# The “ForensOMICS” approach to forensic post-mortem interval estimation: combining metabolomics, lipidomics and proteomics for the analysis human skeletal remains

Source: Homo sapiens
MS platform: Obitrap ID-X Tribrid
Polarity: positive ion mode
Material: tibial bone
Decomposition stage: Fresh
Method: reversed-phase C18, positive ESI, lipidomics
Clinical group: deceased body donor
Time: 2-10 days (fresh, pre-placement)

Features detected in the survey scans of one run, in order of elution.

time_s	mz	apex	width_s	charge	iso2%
540	915.7227	1.1e6	5	-	-
540	690.9965	8.6e5	5	-	-
540	758.2219	8.5e5	6	-	-
540	651.1213	8.2e5	17	-	-
540	778.6178	6.2e5	4	-	-
540	745.5901	7.6e5	16	-	-
540	584.4369	6.6e5	7	-	-
541	839.7063	8.5e5	9	-	-
541	742.6190	2.0e6	5	-	-
541	736.6090	1.5e6	12	-	-
541	762.6262	1.3e6	12	1	-
541	852.6891	1.2e6	6	1	-
541	775.6047	9.6e5	5	-	-
542	710.5929	3.0e6	8	1	-
542	856.7460	1.7e6	8	-	-
542	761.5894	1.6e6	5	1	-
542	936.8233	1.3e6	4	-	-
542	993.8135	8.1e5	10	-	-
542	986.7649	7.3e5	5	-	-
542	931.6355	5.8e5	3	-	-
543	773.5893	1.4e6	6	1	-
543	795.6102	9.4e5	16	-	-
543	651.4559	9.3e5	6	-	-
543	882.7619	2.3e6	13	1	-
543	783.6882	2.0e6	5	-	-
543	819.5110	7.4e5	2	-	-
544	914.7595	1.6e6	20	-	-
544	809.5859	7.1e5	3	-	-
544	786.6669	6.6e5	4	-	-
544	801.0618	5.8e5	5	-	-
544	812.6876	2.7e6	4	-	-
544	662.5719	1.7e6	6	1	-
544	724.6092	1.6e6	13	1	-
544	800.6081	1.0e6	5	-	-
544	909.6224	9.2e5	17	-	-
544	668.9838	9.1e5	16	-	-
544	737.6126	8.4e5	10	-	-
544	795.6901	6.1e5	4	-	-
545	799.6050	1.2e6	11	-	-
545	809.7043	1.0e6	7	-	-
545	601.4702	6.8e5	10	-	-
545	786.6298	6.4e5	3	-	-
546	539.3841	8.0e5	3	-	-
546	817.6421	1.3e6	6	-	-
546	729.5916	1.2e6	10	-	-
546	703.5391	7.4e5	12	-	-
546	528.4062	7.3e5	5	-	-
546	863.5374	5.7e5	7	-	-
547	775.9862	1.0e6	26	-	-
547	1038.7779	1.0e6	10	-	-
547	744.6345	1.0e6	5	-	-
547	750.6245	1.9e6	9	1	-
547	816.6741	1.6e6	9	-	-
547	685.4988	9.4e5	4	-	-
547	823.0742	9.2e5	3	-	-
547	713.0094	8.2e5	6	-	-
549	1052.7657	3.1e6	17	1	-
549	865.5956	2.8e6	6	2	-
549	728.6397	2.5e6	5	1	-
549	548.5037	2.4e6	4	1	-
549	800.5603	2.4e6	7	-	-
549	888.1103	2.1e6	8	-	-
549	1097.7956	2.1e6	11	-	-
549	924.1394	2.1e6	19	2	-
549	709.4455	2.0e6	6	-	-
549	1141.8219	2.0e6	6	-	-
549	936.7867	1.9e6	15	-	-
549	775.4844	1.7e6	10	-	-
549	945.6499	1.6e6	16	-	-
549	757.0360	1.3e6	3	-	-
549	595.5295	1.2e6	6	-	-
549	1082.8040	1.2e6	16	-	-
549	496.4214	1.1e6	39	-	-
549	753.9732	9.4e5	31	-	-
549	797.9991	9.3e5	36	-	-
549	820.0119	9.0e5	10	-	-
549	776.5723	8.7e5	8	-	-
549	841.5232	8.5e5	10	-	-
549	557.4449	8.4e5	14	-	-
549	775.6048	8.0e5	4	-	-
549	834.6136	7.4e5	15	-	-
549	439.3830	6.8e5	7	-	-
549	645.4975	6.7e5	4	-	-
549	990.1781	6.5e5	7	-	-
549	760.6147	1.3e6	7	1	-
549	968.1656	9.7e5	16	-	-
549	888.6122	8.1e5	18	-	-
550	828.7013	1.1e6	10	-	-
550	616.9596	9.2e5	9	-	-
550	758.6411	2.1e6	5	-	-
550	843.7067	1.4e6	9	-	-
550	737.6287	1.4e6	2	-	-
550	854.7053	1.4e6	17	1	-
550	852.6892	1.0e6	5	-	-
550	982.7854	8.8e5	13	-	-
551	871.7375	2.8e6	20	1	-
551	759.6111	2.6e6	11	-	-
551	928.7257	2.6e6	9	-	-
551	666.6033	2.4e6	6	1	-
551	783.6867	2.4e6	5	-	-
551	943.7219	2.3e6	13	-	-
551	971.7549	1.8e6	13	-	-
551	954.8203	1.1e6	13	-	-
551	946.6532	9.4e5	11	-	-
551	979.7607	8.8e5	12	-	-
551	873.6782	8.7e5	14	-	-
551	932.1366	8.3e5	13	-	-
551	788.6456	7.6e5	8	-	-
551	690.9967	7.5e5	12	-	-
551	797.4974	2.1e6	5	-	-
551	621.5451	2.0e6	6	1	-
551	785.6253	1.6e6	6	1	-
551	887.6089	1.4e6	21	-	-
551	866.5989	1.2e6	12	-	-
551	941.7025	1.1e6	11	-	-
551	687.9340	1.1e6	30	-	-
551	842.0249	1.1e6	12	-	-
551	881.1159	9.9e5	7	-	-
551	967.7186	9.1e5	14	-	-
551	539.3845	7.6e5	3	-	-
551	452.3952	7.2e5	47	-	-
552	513.4192	9.2e5	16	-	-
552	564.3592	6.9e5	15	-	-
553	945.7521	3.1e6	49	-	-
553	915.7668	1.1e6	17	-	-
553	961.7518	9.2e5	22	-	-
553	910.6253	6.6e5	4	-	-
554	698.6082	2.5e6	6	1	-
554	583.4100	9.0e5	8	-	-
554	816.7031	1.6e6	6	-	-
554	628.5512	1.2e6	6	-	-
554	779.0490	8.7e5	10	-	-
555	975.8037	2.9e6	17	-	-
555	1140.8183	2.9e6	12	-	-
555	949.7180	2.5e6	20	-	-
555	1184.8441	2.2e6	16	1	-
555	862.7126	2.1e6	6	1	-
555	876.6607	2.1e6	9	-	-
555	961.8247	2.1e6	12	-	-
555	946.1526	2.0e6	10	-	-
555	990.7948	1.9e6	16	1	-
555	917.7253	1.5e6	15	-	-
555	684.5621	1.5e6	15	-	-
555	845.7194	1.5e6	13	-	-
555	965.7157	1.5e6	17	-	-
555	1009.7426	1.5e6	16	-	-
555	967.6631	1.4e6	11	-	-
555	571.4602	1.4e6	15	-	-
555	790.5877	1.4e6	15	-	-
555	969.7361	1.2e6	21	-	-
555	891.7485	1.0e6	20	-	-
555	584.4733	1.0e6	18	-	-
555	776.5732	1.0e6	9	-	-
555	727.6292	9.8e5	9	-	-
555	656.5310	8.5e5	26	-	-
555	819.6917	8.5e5	3	-	-
555	859.1030	8.4e5	18	-	-
555	549.0622	8.0e5	5	-	-
555	990.1788	7.3e5	4	-	-
555	646.9701	7.3e5	11	-	-
555	834.6140	7.2e5	3	-	-
555	645.4972	7.0e5	4	-	-
555	452.3585	6.5e5	7	-	-
555	584.4370	6.5e5	8	-	-
555	865.7319	5.8e5	6	-	-
555	912.7411	2.7e6	20	-	-
555	802.6549	2.0e6	4	1	-
555	787.6441	1.5e6	6	-	-
555	886.7197	1.3e6	32	-	-
555	981.7746	1.0e6	13	-	-
555	664.5875	8.6e5	7	-	-
555	989.7821	7.8e5	16	-	-
557	834.6807	2.9e6	17	-	-
557	858.7174	2.2e6	12	1	-
557	578.5867	9.7e5	5	-	-
557	538.0114	7.1e5	4	-	-
558	754.6185	2.7e6	6	1	-
558	992.8102	2.3e6	14	-	-
558	931.6347	8.8e5	5	-	-
558	873.7457	7.7e5	7	-	-
558	666.1314	6.8e5	4	-	-
558	493.3892	5.8e5	3	-	-
559	594.5820	3.0e6	6	1	-
559	576.5716	1.4e6	6	1	-
559	708.5115	7.1e5	29	-	-
560	628.6027	2.7e6	4	1	-
560	993.8138	1.3e6	17	-	-
560	703.5394	7.9e5	10	-	-
560	916.7227	2.5e6	14	-	-
560	973.7872	2.3e6	23	-	-
560	770.6498	1.6e6	4	-	-
560	528.4064	1.2e6	21	-	-
560	668.5959	9.3e5	5	-	-
560	597.7512	8.6e5	5	-	-
560	536.4035	7.9e5	22	-	-
560	469.3613	7.2e5	50	-	-
560	666.4669	7.0e5	5	-	-
560	866.7442	6.1e5	8	-	-
561	856.7051	8.7e5	9	-	-
561	757.5949	6.5e5	12	-	-
561	801.0621	6.2e5	10	-	-
562	534.3868	9.2e5	7	-	-
562	612.4270	6.1e5	6	-	-
563	942.7383	2.3e6	12	-	-
563	829.6524	1.6e6	10	1	-
563	654.5667	1.4e6	5	-	-
563	884.7383	6.7e5	6	-	-
563	523.3360	6.4e5	6	-	-
563	883.7757	6.1e5	5	-	-
563	602.5871	1.3e6	4	1	-
563	666.1313	9.6e5	11	-	-
563	926.7083	9.5e5	3	-	-
563	483.8787	7.0e5	11	-	-
563	624.9576	6.8e5	7	-	-
564	986.7684	1.1e6	15	-	-
564	643.9078	9.0e5	8	-	-
564	598.0856	8.9e5	12	-	-
564	783.6099	8.1e5	11	-	-
564	811.7199	6.4e5	3	-	-
564	636.7805	1.5e6	8	3	-
564	612.7606	7.5e5	14	-	-
565	756.6326	9.6e5	3	-	-
565	523.0010	7.0e5	13	-	-
565	943.7199	1.0e6	5	-	-
566	855.6673	2.7e6	11	1	-
566	855.7453	1.6e6	11	-	-
566	745.5921	1.3e6	9	-	-
566	787.6440	1.3e6	8	-	-
566	813.6583	1.2e6	20	-	-
566	890.7450	1.2e6	24	-	-
566	959.7516	1.1e6	14	-	-
566	957.7945	1.1e6	6	-	-
566	985.7668	9.9e5	15	-	-
566	713.0095	9.5e5	20	-	-
566	665.9210	9.1e5	32	-	-
566	967.6638	8.6e5	19	-	-
566	628.4994	8.1e5	22	-	-
566	998.8014	7.6e5	15	-	-
566	496.3850	7.2e5	59	-	-
566	672.4899	7.0e5	5	-	-
566	820.0122	7.0e5	8	-	-
566	989.6773	6.9e5	7	-	-
566	776.6457	6.6e5	4	-	-
566	757.0360	6.1e5	16	-	-
566	567.3620	5.7e5	4	-	-
567	593.0887	1.3e6	15	-	-
567	888.6115	6.8e5	13	-	-
567	600.4682	2.3e6	16	-	-
567	827.7119	1.9e6	12	1	-
567	1008.8410	1.6e6	16	-	-
567	1006.8270	1.5e6	15	-	-
567	775.6433	1.1e6	5	-	-
567	668.9835	9.2e5	43	-	-
567	467.3737	8.3e5	8	-	-
567	841.5231	8.1e5	11	-	-
567	946.6537	8.0e5	3	-	-
567	552.3519	7.6e5	11	-	-
567	584.4365	7.0e5	17	-	-
568	837.7347	2.0e6	9	-	-
568	926.7437	1.9e6	12	-	-
568	493.3893	1.3e6	9	-	-
568	659.5134	1.2e6	15	-	-
568	834.6148	1.1e6	12	-	-
568	466.4987	1.1e6	4	-	-
568	779.0489	8.4e5	10	-	-
568	755.6586	6.9e5	9	-	-
568	703.5385	6.4e5	5	-	-
568	628.4634	6.4e5	18	-	-
568	554.3936	6.3e5	4	-	-
568	729.5920	5.7e5	3	-	-
568	887.7326	1.8e6	17	1	-
568	773.6178	1.8e6	9	-	-
568	773.6650	1.5e6	7	1	-
568	1170.8556	7.1e5	25	-	-
569	811.6843	1.5e6	5	1	-
569	832.2402	8.2e5	3	-	-
569	931.6356	6.8e5	4	-	-
569	513.4193	6.5e5	34	-	-
569	841.6883	6.0e5	5	-	-
569	583.0757	9.3e5	31	-	-
569	814.6627	7.8e5	9	-	-
571	881.6827	2.8e6	14	-	-
571	836.6949	2.1e6	4	1	-
571	912.7854	1.9e6	10	-	-
571	656.5309	1.0e6	12	-	-
571	791.6727	8.3e5	6	-	-
571	776.5722	8.0e5	12	-	-
571	770.6496	1.0e6	3	1	-
571	664.4595	5.8e5	11	-	-
572	966.8287	3.1e6	15	1	-
572	491.8761	7.0e5	7	-	-
572	627.4362	6.5e5	8	-	-
572	452.3951	6.2e5	30	-	-
572	799.6810	2.7e6	13	1	-
572	970.7718	2.5e6	22	-	-
572	969.7709	2.0e6	17	-	-
572	974.7485	1.7e6	5	1	-
572	882.6861	1.6e6	12	-	-
572	597.7511	9.7e5	42	-	-
572	799.6356	6.9e5	11	-	-
573	943.7552	2.1e6	11	-	-
573	848.6958	1.5e6	4	-	-
573	839.6729	1.4e6	21	-	-
573	789.6592	1.2e6	9	-	-
573	913.7896	1.1e6	10	-	-
573	651.1211	1.0e6	19	-	-
573	998.8017	7.2e5	2	-	-
573	648.6285	7.1e5	4	-	-
573	858.6831	5.9e5	6	-	-
573	569.0691	5.7e5	6	-	-
574	841.7145	1.3e6	5	-	-
575	593.5975	1.4e6	5	1	-
575	680.5823	1.2e6	8	1	-
575	842.7186	1.1e6	4	-	-
575	738.6235	8.5e5	11	-	-
575	635.6162	7.2e5	4	-	-
575	811.6414	5.8e5	12	-	-
577	993.8508	2.1e6	16	-	-
577	598.4193	6.6e5	9	-	-
577	538.0110	5.9e5	3	-	-
579	992.8461	2.9e6	16	-	-
579	968.8096	1.6e6	17	-	-
579	756.6699	1.3e6	5	1	-
579	789.6160	9.5e5	11	-	-
579	954.7436	9.5e5	10	-	-
579	1018.8629	9.4e5	15	-	-
579	942.7917	7.8e5	18	-	-
579	770.6488	6.6e5	4	-	-
579	934.7160	6.3e5	13	-	-
579	782.6855	3.1e6	5	1	-
579	907.6974	3.0e6	14	1	-
579	990.8319	3.0e6	14	1	-
579	959.8086	2.8e6	20	-	-
579	796.6653	2.4e6	5	-	-
579	608.5972	1.0e6	5	-	-
579	822.6799	8.6e5	12	-	-
579	996.7913	7.5e5	17	-	-
579	994.8537	6.3e5	12	-	-
579	863.5358	6.0e5	3	-	-
580	836.6949	1.2e6	10	-	-
580	839.7153	1.0e6	11	-	-
581	926.7982	2.7e6	13	1	-
581	845.7103	8.4e5	15	-	-
582	634.6131	1.3e6	5	1	-
582	772.2732	8.3e5	3	1	-
582	865.6875	1.1e6	18	-	-
582	534.3874	8.3e5	17	-	-
582	594.9468	6.7e5	27	-	-
583	864.7278	1.6e6	11	1	-
583	995.7874	6.4e5	11	-	-
583	873.7502	1.9e6	13	-	-
583	872.7373	1.6e6	12	-	-
583	893.7624	1.5e6	13	-	-
583	963.8393	1.4e6	15	-	-
583	844.7022	1.4e6	13	-	-
583	963.7674	1.2e6	12	-	-
583	759.6689	1.1e6	5	-	-
583	1000.8157	9.4e5	20	-	-
583	866.7413	9.1e5	14	-	-
583	891.7022	7.8e5	16	-	-
583	981.8522	7.7e5	4	-	-
584	786.6974	6.7e5	4	-	-
584	506.3928	6.0e5	15	-	-
584	933.7126	1.1e6	11	-	-
584	598.0856	9.1e5	22	-	-
584	811.6410	7.6e5	8	-	-
584	994.8251	7.1e5	4	-	-
584	552.3519	5.8e5	5	-	-
585	892.7583	2.2e6	17	-	-
585	758.6658	1.3e6	5	-	-
585	508.3257	7.0e5	27	-	-
586	724.6239	2.7e6	5	1	-
586	837.6570	1.4e6	9	-	-
586	696.5926	1.4e6	5	1	-
586	679.5658	1.2e6	6	1	-
586	900.7714	1.1e6	14	-	-
586	941.7846	1.1e6	18	-	-
586	612.4267	9.5e5	12	-	-
586	901.7114	7.5e5	9	-	-
586	837.6972	6.9e5	5	-	-
586	838.7112	1.7e6	9	-	-
586	1001.8188	6.0e5	14	-	-
586	750.5578	5.7e5	7	-	-
587	605.5502	1.5e6	4	-	-
587	831.6679	9.6e5	9	-	-
587	804.6711	7.0e5	8	-	-
587	666.6033	1.7e6	5	1	-
587	509.6992	1.1e6	11	-	-
587	815.6350	8.0e5	3	-	-
587	1002.8300	7.3e5	21	-	-
587	757.0352	6.7e5	9	-	-
587	581.7026	6.3e5	15	-	-
587	643.9081	6.2e5	10	-	-
588	966.7938	2.2e6	10	1	-
588	890.7431	2.0e6	12	1	-
588	964.7781	1.9e6	14	-	-
588	645.5433	1.3e6	4	1	-
588	980.8454	1.0e6	15	1	-
588	838.6604	1.0e6	6	-	-
588	992.8063	7.2e5	6	-	-
